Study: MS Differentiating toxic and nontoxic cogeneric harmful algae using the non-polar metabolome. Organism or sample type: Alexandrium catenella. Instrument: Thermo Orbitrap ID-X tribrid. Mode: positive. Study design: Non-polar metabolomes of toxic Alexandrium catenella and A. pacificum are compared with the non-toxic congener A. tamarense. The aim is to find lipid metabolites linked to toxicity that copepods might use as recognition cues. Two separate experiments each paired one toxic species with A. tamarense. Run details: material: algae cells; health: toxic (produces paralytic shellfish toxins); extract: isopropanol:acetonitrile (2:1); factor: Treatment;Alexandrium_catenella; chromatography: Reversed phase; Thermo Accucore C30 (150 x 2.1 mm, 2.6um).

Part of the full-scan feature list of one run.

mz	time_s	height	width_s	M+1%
748.594	323	5.2e5	6	-
1376.881	323	4.6e5	5	80
564.535	323	4.0e5	6	40
526.519	323	9.8e5	4	38
714.521	323	6.1e5	4	38
994.771	323	5.4e5	5	63
929.648	323	5.0e5	4	69
760.588	323	3.9e5	5	58
924.693	324	9.7e5	5	64
679.470	324	8.8e5	6	34
970.567	324	6.7e5	6	-
685.552	324	4.8e5	3	56
731.484	324	4.1e5	6	56
728.619	324	3.8e5	4	-
856.666	324	4.2e6	5	51
1304.003	324	3.9e6	4	91
623.503	324	1.5e6	5	42
1299.047	324	6.4e5	4	74
641.514	325	3.0e6	4	47
313.274	325	2.2e6	6	22
1566.039	325	1.2e6	4	128
756.635	325	7.0e5	5	45
881.543	325	4.5e5	6	79
1012.637	325	3.9e6	4	77
907.522	325	3.3e6	5	-
928.533	325	3.1e6	6	40
924.525	325	2.6e6	4	-
1026.653	325	2.5e6	5	74
947.514	325	1.6e6	6	79
1850.057	325	1.1e6	4	151
1588.021	325	9.1e5	3	94
970.590	325	4.5e5	5	57
800.625	326	2.4e6	5	55
632.525	326	6.5e5	6	-
848.640	326	6.3e5	14	58
992.697	326	5.2e5	6	-
1325.063	326	3.8e5	4	102
779.565	327	3.0e6	5	43
868.535	327	2.1e6	4	64
939.548	327	7.4e5	7	65
667.530	328	2.5e6	4	44
1330.018	328	2.4e6	5	96
339.289	328	2.0e6	4	21
649.519	328	1.3e6	4	41
1592.055	328	8.0e5	3	114
923.553	328	6.9e5	4	61
904.631	328	6.3e5	4	41
385.274	328	5.2e5	7	33
452.483	328	4.3e6	5	27
711.567	328	8.5e5	5	39
846.624	328	8.0e5	7	59
948.671	328	7.4e5	11	63
919.685	328	4.9e5	3	-
539.587	328	4.8e5	8	-
866.651	328	4.0e5	8	56
1356.034	329	2.7e6	4	84
1070.823	329	5.0e5	5	76
1042.792	329	4.4e5	4	95
936.693	329	3.9e5	5	81
705.486	329	9.7e5	6	50
994.627	329	4.5e5	5	66
1012.724	330	1.1e6	4	43
757.499	330	5.5e5	6	46
886.677	330	5.0e5	4	46
1087.612	330	4.4e5	4	56
889.512	330	1.3e6	4	71
918.682	330	9.0e5	6	75
1082.802	330	8.3e5	5	72
1096.817	330	6.2e5	5	64
923.637	330	4.6e5	6	69
956.755	330	3.8e5	4	73
838.635	331	5.9e5	4	59
638.514	331	1.6e6	5	45
815.559	331	7.1e5	5	56
1281.961	331	4.2e5	4	117
946.713	331	4.1e5	6	-
615.438	332	1.9e6	5	38
910.677	332	1.1e6	6	58
938.708	332	7.1e5	6	71
851.568	332	5.1e5	6	69
980.755	333	1.6e6	4	63
994.771	333	9.8e5	4	72
478.498	333	7.1e5	5	38
915.632	333	3.9e5	4	63
1008.729	333	3.9e5	4	59
750.559	333	4.8e5	18	-
393.298	335	3.8e5	9	-
436.342	336	1.3e6	63	-
528.499	336	5.0e5	5	35
416.373	336	4.7e5	18	-
563.465	337	1.7e6	5	38
1103.940	337	8.8e5	3	75
558.509	337	4.9e5	5	29
1129.956	339	1.9e6	4	69
526.567	339	2.0e6	7	-
930.679	339	7.9e5	4	56
872.790	339	7.2e5	7	34
808.608	339	4.8e5	7	49
824.661	340	5.0e5	4	43
504.494	340	3.8e5	4	-
